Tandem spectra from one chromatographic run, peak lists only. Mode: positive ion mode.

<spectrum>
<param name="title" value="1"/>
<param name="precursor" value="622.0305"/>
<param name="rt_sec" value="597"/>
<productMz>125.9907 269.9373 289.9438 290.9288 291.9367 329.9590 331.9535 351.9618 353.9547 373.9617 391.9780 393.9706 395.9674 413.9766 415.9746 455.9883 457.9851 475.9950 477.9908 478.9892 540.0074 541.0098 558.0178 622.0302</productMz>
<abundance>0.5 0.6 0.6 0.5 0.5 0.5 1.2 1.1 0.6 0.5 0.5 2.5 0.6 1.8 1.4 2.3 0.6 2.9 5.0 0.6 12.3 1.7 4.2 100.0</abundance>
</spectrum>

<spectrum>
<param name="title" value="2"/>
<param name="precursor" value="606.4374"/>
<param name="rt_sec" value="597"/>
<productMz>217.1205 235.1362 245.1187 258.1489 263.1287 276.1609 304.1531 305.1610 322.1651 323.1667 388.2840 434.2908 435.2955 546.4112 547.4226 603.4276 606.4365</productMz>
<abundance>7.0 4.4 5.2 6.9 6.4 45.4 18.0 7.6 100.0 15.3 8.3 22.7 5.4 14.7 5.9 4.4 26.8</abundance>
</spectrum>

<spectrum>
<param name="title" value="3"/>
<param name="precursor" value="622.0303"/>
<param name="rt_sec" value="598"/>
<productMz>287.9477 289.9433 329.9607 331.9558 351.9609 353.9563 393.9722 413.9784 415.9726 455.9888 457.9863 475.9949 477.9915 478.9907 540.0071 541.0120 558.0175 559.0188 622.0306</productMz>
<abundance>0.6 1.1 0.6 1.3 1.0 0.5 2.2 1.8 1.7 2.2 0.7 2.3 4.2 0.6 10.1 1.6 4.1 0.7 100.0</abundance>
</spectrum>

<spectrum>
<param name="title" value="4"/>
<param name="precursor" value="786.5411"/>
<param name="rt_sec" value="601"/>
<productMz>184.0711 337.1060 338.1088 365.1399 447.2918 471.3123 570.5298 588.5399 605.5508 606.5605 783.4835 783.5922 786.5418</productMz>
<abundance>2.7 7.2 1.8 6.0 3.0 5.3 2.4 2.4 10.5 2.7 2.0 2.7 100.0</abundance>
</spectrum>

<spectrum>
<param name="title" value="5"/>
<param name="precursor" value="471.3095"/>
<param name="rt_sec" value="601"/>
<productMz>468.3849 469.3712 471.3095</productMz>
<abundance>3.5 12.9 100.0</abundance>
</spectrum>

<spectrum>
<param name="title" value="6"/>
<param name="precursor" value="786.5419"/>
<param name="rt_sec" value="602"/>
<productMz>243.2152 260.2398 261.2266 278.2481 337.1040 365.1388 392.3564 471.3086 472.3008 570.5278 571.5235 588.5315 589.5328 590.5463 605.5512 606.5522 607.5749 750.5751 783.5410 783.5849 784.6030 786.5405</productMz>
<abundance>3.5 9.2 1.5 3.4 7.1 5.1 1.6 9.6 1.7 4.5 2.6 4.1 2.9 1.4 12.4 5.0 1.3 1.3 1.3 1.5 2.1 100.0</abundance>
</spectrum>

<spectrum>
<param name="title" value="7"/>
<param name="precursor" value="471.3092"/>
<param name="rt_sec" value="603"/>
<productMz>469.3692 471.3083</productMz>
<abundance>11.7 100.0</abundance>
</spectrum>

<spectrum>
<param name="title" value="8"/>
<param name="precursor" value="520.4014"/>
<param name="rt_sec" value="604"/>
<productMz>149.0965 163.1090 190.1214 191.1081 192.1143 208.1313 209.1153 232.1326 235.1336 250.1434 251.1476 278.1393 279.1403 296.1515 408.2764 409.2772 520.4020</productMz>
<abundance>15.6 5.0 8.2 21.9 4.0 5.2 8.6 18.9 4.5 100.0 14.6 18.3 6.3 22.1 17.2 6.9 55.0</abundance>
</spectrum>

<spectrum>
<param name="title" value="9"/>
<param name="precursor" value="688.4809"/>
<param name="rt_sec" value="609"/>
<productMz>233.1156 308.1502 516.3303 517.3287 576.3583 628.4557 629.4595 685.4622 686.4637 688.4781</productMz>
<abundance>5.7 6.3 16.7 5.4 6.6 13.3 17.9 8.9 18.4 100.0</abundance>
</spectrum>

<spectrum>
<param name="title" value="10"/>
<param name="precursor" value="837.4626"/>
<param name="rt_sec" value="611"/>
<productMz>781.4008 782.4032 834.5889 835.4873 835.5752 837.4628</productMz>
<abundance>9.4 3.7 3.7 21.5 4.7 100.0</abundance>
</spectrum>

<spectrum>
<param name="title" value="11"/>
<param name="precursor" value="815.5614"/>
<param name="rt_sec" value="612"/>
<productMz>175.1334 184.0750 207.9986 260.2378 278.2519 296.2603 356.3559 505.3357 634.5789 635.5787 636.5816 652.5882 653.5829 679.4691 812.5508 815.5611</productMz>
<abundance>2.0 2.4 1.6 1.7 2.2 2.4 2.3 2.0 21.5 6.4 2.6 6.6 2.1 1.7 1.7 100.0</abundance>
</spectrum>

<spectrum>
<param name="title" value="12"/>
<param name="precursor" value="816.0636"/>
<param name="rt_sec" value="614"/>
<productMz>109.1012 184.0724 207.9977 261.2209 278.2490 337.1049 340.3632 341.3587 505.3329 616.5722 617.5753 634.5768 635.5827 636.6059 652.5912 653.5942 654.5992 813.5630 814.5519 816.0632</productMz>
<abundance>1.9 1.8 1.6 2.6 3.1 9.4 3.2 2.5 1.9 1.8 1.5 18.5 6.2 1.5 8.7 3.2 1.9 2.8 22.3 100.0</abundance>
</spectrum>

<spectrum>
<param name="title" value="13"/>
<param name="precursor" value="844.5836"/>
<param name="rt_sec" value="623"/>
<productMz>563.3774 841.5641 842.6050 844.5805</productMz>
<abundance>2.6 3.7 2.7 100.0</abundance>
</spectrum>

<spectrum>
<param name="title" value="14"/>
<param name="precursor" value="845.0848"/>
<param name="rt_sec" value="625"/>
<productMz>447.2939 621.4197 679.4695 842.5759 843.5803 845.0847</productMz>
<abundance>2.0 2.8 4.0 1.9 13.7 100.0</abundance>
</spectrum>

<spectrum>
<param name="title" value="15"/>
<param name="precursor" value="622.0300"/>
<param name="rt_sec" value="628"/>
<productMz>289.9453 291.9384 331.9535 351.9598 373.9665 393.9710 413.9777 415.9733 455.9874 457.9833 475.9947 477.9903 478.9909 540.0066 541.0090 558.0185 622.0300</productMz>
<abundance>0.6 0.6 1.1 1.0 0.5 2.7 1.7 1.8 2.4 0.8 2.6 4.5 0.7 11.9 1.4 4.4 100.0</abundance>
</spectrum>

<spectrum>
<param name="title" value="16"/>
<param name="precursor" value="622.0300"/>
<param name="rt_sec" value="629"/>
<productMz>287.9476 289.9431 329.9581 331.9551 351.9609 353.9561 393.9720 413.9784 415.9736 455.9895 457.9855 475.9946 477.9906 478.9897 540.0067 541.0089 558.0173 559.0203 622.0301</productMz>
<abundance>0.5 0.9 0.6 1.2 0.9 0.6 2.7 1.8 1.8 2.3 0.8 2.7 5.1 0.6 12.1 1.5 4.4 0.5 100.0</abundance>
</spectrum>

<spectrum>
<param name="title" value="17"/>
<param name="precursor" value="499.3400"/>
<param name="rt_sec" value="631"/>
<productMz>215.1054 243.1331 496.4037 499.3396</productMz>
<abundance>14.1 6.6 4.2 100.0</abundance>
</spectrum>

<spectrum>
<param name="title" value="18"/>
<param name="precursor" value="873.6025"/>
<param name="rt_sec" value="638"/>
<productMz>117.0912 505.3286 873.6043</productMz>
<abundance>2.6 2.1 100.0</abundance>
</spectrum>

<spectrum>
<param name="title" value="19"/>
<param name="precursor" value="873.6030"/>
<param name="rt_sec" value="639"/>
<productMz>871.6199 873.6043</productMz>
<abundance>3.5 100.0</abundance>
</spectrum>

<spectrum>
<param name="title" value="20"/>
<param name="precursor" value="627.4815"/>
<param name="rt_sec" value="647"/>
<productMz>139.0763 151.0406 167.0686 193.0495 195.0655 211.0583 213.0764 214.0790 477.9938 542.0115 624.0359 625.0359</productMz>
<abundance>5.7 5.1 7.9 7.2 6.6 8.5 36.1 7.8 4.9 7.2 100.0 14.1</abundance>
</spectrum>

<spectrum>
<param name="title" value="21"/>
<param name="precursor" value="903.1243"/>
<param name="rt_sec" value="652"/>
<productMz>854.6883 903.1246</productMz>
<abundance>4.1 100.0</abundance>
</spectrum>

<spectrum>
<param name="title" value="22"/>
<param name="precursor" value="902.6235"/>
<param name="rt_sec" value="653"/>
<productMz>901.6104 902.1090 902.6226</productMz>
<abundance>8.8 5.7 100.0</abundance>
</spectrum>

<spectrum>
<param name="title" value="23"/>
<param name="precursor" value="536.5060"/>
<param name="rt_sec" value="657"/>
<productMz>250.2513 253.0422 262.2536 263.2562 280.2626 281.2671 281.2944 282.2814 283.2799 299.3055 365.1723</productMz>
<abundance>7.6 4.2 100.0 22.2 24.8 5.7 8.1 43.4 5.6 9.7 5.8</abundance>
</spectrum>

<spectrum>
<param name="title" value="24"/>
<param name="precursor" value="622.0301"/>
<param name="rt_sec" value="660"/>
<productMz>287.9476 289.9416 331.9540 351.9610 353.9557 393.9711 395.9694 413.9767 415.9730 455.9877 457.9844 475.9962 477.9898 478.9865 540.0066 541.0121 558.0175 622.0296</productMz>
<abundance>0.5 0.7 1.2 0.8 0.7 2.4 0.5 1.6 1.5 2.2 0.8 2.8 5.0 0.5 11.4 1.3 4.0 100.0</abundance>
</spectrum>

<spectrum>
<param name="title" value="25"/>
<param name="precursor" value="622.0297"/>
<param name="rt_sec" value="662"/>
<productMz>289.9425 291.9384 331.9543 351.9617 353.9562 391.9757 393.9715 413.9761 415.9736 455.9875 457.9813 475.9961 477.9897 478.9864 540.0062 541.0102 558.0166 559.0208 622.0296</productMz>
<abundance>0.7 0.6 1.5 1.1 0.6 0.5 2.7 1.8 1.9 2.6 0.7 3.0 5.1 0.6 12.8 1.7 4.8 0.6 100.0</abundance>
</spectrum>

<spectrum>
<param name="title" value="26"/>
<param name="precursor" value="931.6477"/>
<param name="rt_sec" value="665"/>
<productMz>175.1339 931.6449</productMz>
<abundance>5.7 100.0</abundance>
</spectrum>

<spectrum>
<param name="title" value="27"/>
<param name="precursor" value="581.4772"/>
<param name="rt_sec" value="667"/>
<productMz>250.2560 262.2539 263.2565 280.2592 282.2755 312.2895 411.3638 558.0201 581.4764</productMz>
<abundance>6.4 16.8 4.9 5.9 4.2 3.8 7.4 5.9 100.0</abundance>
</spectrum>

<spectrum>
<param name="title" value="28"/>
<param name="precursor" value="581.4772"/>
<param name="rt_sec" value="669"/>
<productMz>134.1013 245.2207 250.2528 251.2599 262.2533 263.2600 280.2629 281.2647 282.2793 312.2895 362.1845 418.2521 474.3159 530.3769 544.5020 558.0123 562.5219 581.4774</productMz>
<abundance>4.2 4.1 21.6 5.9 98.0 16.4 18.5 5.3 5.8 8.7 4.3 11.6 38.5 9.3 4.5 5.7 5.4 100.0</abundance>
</spectrum>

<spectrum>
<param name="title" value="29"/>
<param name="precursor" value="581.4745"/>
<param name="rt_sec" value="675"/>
<productMz>133.1033 312.2914 313.2969 344.3508 345.3547 558.0133 564.5745 581.4788</productMz>
<abundance>4.6 100.0 14.6 13.4 5.6 4.7 16.5 39.6</abundance>
</spectrum>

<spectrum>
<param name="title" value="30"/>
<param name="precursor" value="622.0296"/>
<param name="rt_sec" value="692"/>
<productMz>289.9442 329.9591 331.9543 333.9488 351.9600 353.9561 373.9646 393.9703 395.9691 413.9774 415.9734 455.9878 457.9825 475.9957 477.9898 540.0070 541.0090 558.0165 559.0184 622.0296</productMz>
<abundance>0.9 0.5 1.5 0.6 1.1 0.6 0.5 2.6 0.6 1.9 1.8 2.3 0.8 2.9 5.1 12.8 1.6 4.6 0.7 100.0</abundance>
</spectrum>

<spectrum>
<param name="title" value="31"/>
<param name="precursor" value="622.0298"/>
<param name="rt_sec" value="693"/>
<productMz>289.9435 331.9540 351.9597 353.9557 393.9711 395.9663 413.9767 415.9728 455.9876 457.9847 475.9937 477.9894 478.9908 540.0066 541.0093 558.0167 559.0167 622.0295</productMz>
<abundance>0.7 1.1 1.2 0.6 2.2 0.6 1.5 1.5 2.1 0.5 2.8 4.3 0.6 11.6 1.7 4.1 0.6 100.0</abundance>
</spectrum>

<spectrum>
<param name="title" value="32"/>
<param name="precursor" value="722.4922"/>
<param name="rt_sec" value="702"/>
<productMz>439.2043 495.2666 496.2706 551.3297 552.3328 553.3368 607.3923 608.3961 609.3970 663.4546 664.4579 665.4608</productMz>
<abundance>12.3 66.9 22.5 100.0 38.0 8.2 95.7 45.2 8.8 64.7 33.0 8.0</abundance>
</spectrum>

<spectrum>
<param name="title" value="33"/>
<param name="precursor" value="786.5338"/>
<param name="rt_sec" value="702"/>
<productMz>123.0928 124.0870 125.0865 126.0671 439.2038 495.2669 496.2757 551.3297 552.3312 607.3892 608.3944 663.4532 664.4601 665.4566</productMz>
<abundance>5.2 100.0 13.9 8.1 7.0 34.8 11.1 51.0 14.2 52.1 21.3 42.9 20.4 7.3</abundance>
</spectrum>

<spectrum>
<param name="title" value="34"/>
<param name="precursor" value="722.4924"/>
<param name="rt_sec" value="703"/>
<productMz>439.2050 440.2067 495.2667 496.2708 497.2730 551.3289 552.3328 553.3375 607.3918 608.3954 609.3981 663.4540 664.4590 665.4615</productMz>
<abundance>16.9 4.6 85.6 25.7 4.9 100.0 38.2 7.5 89.1 40.0 7.8 60.7 31.6 6.3</abundance>
</spectrum>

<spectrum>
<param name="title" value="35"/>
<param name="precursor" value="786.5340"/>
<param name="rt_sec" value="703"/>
<productMz>123.0939 124.0877 125.0776 126.0678 439.2003 495.2691 496.2733 551.3281 552.3286 607.3911 608.3986 609.4018 663.4556 664.4552</productMz>
<abundance>4.7 100.0 6.2 8.1 4.7 36.2 13.5 53.0 19.3 59.6 33.5 6.5 62.1 21.1</abundance>
</spectrum>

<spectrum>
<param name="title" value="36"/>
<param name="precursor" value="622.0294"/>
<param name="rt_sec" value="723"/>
<productMz>289.9422 331.9532 351.9604 353.9553 373.9642 393.9717 395.9656 413.9769 415.9720 455.9878 457.9827 475.9958 477.9899 478.9885 540.0063 541.0082 558.0154 559.0178 622.0294</productMz>
<abundance>0.8 1.2 0.9 0.5 0.5 2.7 0.6 1.7 1.9 2.1 0.7 2.7 4.8 0.7 11.9 1.6 4.3 0.7 100.0</abundance>
</spectrum>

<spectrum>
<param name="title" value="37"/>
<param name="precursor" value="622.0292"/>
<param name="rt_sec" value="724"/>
<productMz>287.9467 289.9440 290.9262 291.9396 329.9580 331.9545 351.9595 393.9705 413.9758 415.9729 455.9872 457.9832 475.9932 477.9890 540.0063 541.0101 558.0168 559.0190 622.0295</productMz>
<abundance>0.6 0.9 0.6 0.6 0.5 1.4 1.1 2.8 2.0 1.9 2.4 0.8 2.9 5.0 13.1 1.7 4.5 0.5 100.0</abundance>
</spectrum>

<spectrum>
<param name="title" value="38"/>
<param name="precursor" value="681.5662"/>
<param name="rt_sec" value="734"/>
<productMz>283.2632 284.2622 309.2793 681.5632</productMz>
<abundance>3.6 2.8 7.1 100.0</abundance>
</spectrum>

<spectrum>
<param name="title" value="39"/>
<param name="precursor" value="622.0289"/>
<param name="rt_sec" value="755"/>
<productMz>289.9427 331.9527 333.9474 351.9614 353.9572 373.9671 393.9714 395.9663 413.9777 415.9725 455.9873 457.9815 475.9939 477.9890 478.9872 540.0068 541.0098 558.0170 619.5286 622.0294</productMz>
<abundance>0.7 1.2 0.5 0.9 0.8 0.5 2.6 0.5 2.0 1.6 2.4 0.7 3.1 5.0 0.5 12.1 1.5 4.9 1.2 100.0</abundance>
</spectrum>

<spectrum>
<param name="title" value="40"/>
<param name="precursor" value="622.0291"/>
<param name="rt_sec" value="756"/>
<productMz>269.9352 289.9427 331.9535 351.9597 353.9558 373.9623 393.9721 395.9662 413.9765 415.9712 455.9881 457.9840 475.9942 477.9885 540.0060 541.0099 558.0165 619.5302 622.0289</productMz>
<abundance>0.5 0.7 1.2 1.0 0.5 0.5 2.4 0.5 1.6 1.6 2.1 0.7 2.9 4.6 11.5 1.5 4.4 1.0 100.0</abundance>
</spectrum>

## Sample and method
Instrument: maXis
Study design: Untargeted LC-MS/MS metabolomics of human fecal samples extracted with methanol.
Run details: method: C18 RP-UHPLC, positive mode, maXis Impact; run type: blank
Title: DDW fecal samples
